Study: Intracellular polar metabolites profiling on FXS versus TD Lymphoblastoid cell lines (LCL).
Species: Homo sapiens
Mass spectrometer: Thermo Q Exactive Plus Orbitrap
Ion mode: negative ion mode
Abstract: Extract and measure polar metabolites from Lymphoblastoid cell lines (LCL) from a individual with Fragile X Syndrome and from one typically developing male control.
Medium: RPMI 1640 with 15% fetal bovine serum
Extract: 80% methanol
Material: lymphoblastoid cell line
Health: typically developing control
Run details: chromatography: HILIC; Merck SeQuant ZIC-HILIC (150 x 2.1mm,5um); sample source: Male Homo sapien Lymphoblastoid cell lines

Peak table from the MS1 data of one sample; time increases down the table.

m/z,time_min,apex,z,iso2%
104.024,7.13,9.9e4,-,-
84.019,7.13,7.6e4,-,-
107.037,7.13,7.1e4,-,-
220.007,7.13,6.8e4,-,-
218.068,7.13,6.1e4,-,-
149.035,7.13,5.5e4,-,-
185.046,7.13,5.4e4,-,-
99.007,7.13,5.3e4,-,-
123.030,7.13,5.0e4,-,-
94.040,7.13,5.0e4,-,-
108.032,7.13,4.6e4,-,-
84.027,7.13,4.6e4,-,-
157.011,7.13,4.2e4,-,-
173.092,7.15,9.6e4,-,-
362.103,7.15,9.4e4,1,-
125.023,7.15,6.4e4,-,-
189.041,7.15,4.4e4,-,-
111.008,7.15,4.0e4,-,-
303.059,7.16,5.5e4,-,-
123.901,7.18,1.1e5,-,-
164.038,7.18,6.9e4,-,-
119.034,7.18,4.0e4,-,-
137.096,7.18,4.0e4,-,-
335.050,7.18,5.3e4,-,-
99.044,7.20,5.1e4,-,-
199.133,7.20,4.7e4,-,-
217.037,7.20,4.2e4,-,-
259.816,7.20,4.0e4,-,-
255.822,7.22,1.1e5,-,-
257.819,7.22,9.5e4,-,-
156.110,7.22,4.7e4,-,-
136.039,7.22,4.1e4,-,-
92.927,7.25,3.6e5,-,-
150.066,7.25,3.4e5,-,-
94.003,7.25,2.2e5,-,-
137.035,7.25,1.7e5,-,-
164.046,7.25,1.6e5,-,-
258.982,7.25,1.6e5,-,-
76.003,7.25,1.4e5,-,-
160.062,7.25,1.4e5,-,-
116.024,7.25,1.4e5,-,-
166.061,7.25,1.3e5,-,-
140.045,7.25,1.2e5,-,-
203.093,7.25,1.0e5,-,-
120.019,7.25,9.7e4,-,-
146.054,7.25,9.6e4,-,-
174.078,7.25,8.5e4,-,-
200.057,7.25,8.4e4,-,-
76.987,7.25,8.1e4,-,-
193.072,7.25,7.9e4,-,-
135.066,7.25,7.8e4,-,-
177.041,7.25,7.8e4,-,-
158.071,7.25,7.6e4,-,-
148.061,7.25,6.9e4,-,-
156.056,7.25,6.8e4,-,-
199.073,7.25,6.7e4,-,-
176.057,7.25,6.5e4,-,-
201.089,7.25,5.8e4,-,-
89.013,7.25,5.8e4,-,-
127.014,7.25,5.6e4,-,-
158.035,7.25,5.3e4,-,-
217.072,7.25,4.8e4,-,-
94.924,7.27,3.7e5,-,-
199.804,7.27,3.6e5,-,-
211.001,7.27,3.4e5,-,-
172.062,7.27,2.2e5,-,-
260.980,7.27,1.5e5,-,-
173.828,7.27,1.1e5,-,-
201.801,7.27,8.6e4,-,-
230.105,7.27,8.5e4,-,-
176.082,7.27,7.5e4,-,-
229.072,7.27,5.0e4,-,-
188.094,7.27,4.8e4,-,-
168.041,7.27,4.3e4,-,-
218.104,7.27,4.3e4,-,-
157.116,7.27,4.2e4,-,-
123.030,7.27,4.1e4,-,-
168.835,7.30,4.1e5,-,-
172.829,7.30,3.7e5,-,-
174.828,7.30,1.2e5,-,-
135.894,7.30,5.6e4,-,-
176.825,7.30,5.6e4,-,-
153.868,7.30,4.8e4,-,-
183.138,7.30,4.6e4,-,-
369.121,7.30,7.9e4,1,-
282.034,7.30,6.2e4,-,-
230.801,7.30,4.1e4,-,-
283.030,7.32,2.7e5,1,-
319.007,7.32,1.5e5,1,42
361.008,7.32,6.0e4,-,-
127.025,7.35,6.4e4,-,-
256.059,7.35,6.0e4,-,-
125.060,7.35,5.1e4,-,-
239.004,7.35,4.9e4,-,-
303.002,7.35,4.4e4,-,-
262.996,7.35,2.7e5,1,-
260.998,7.35,2.2e5,1,-
168.831,7.37,2.4e5,-,-
200.806,7.37,5.1e4,-,-
259.059,7.37,6.6e4,-,-
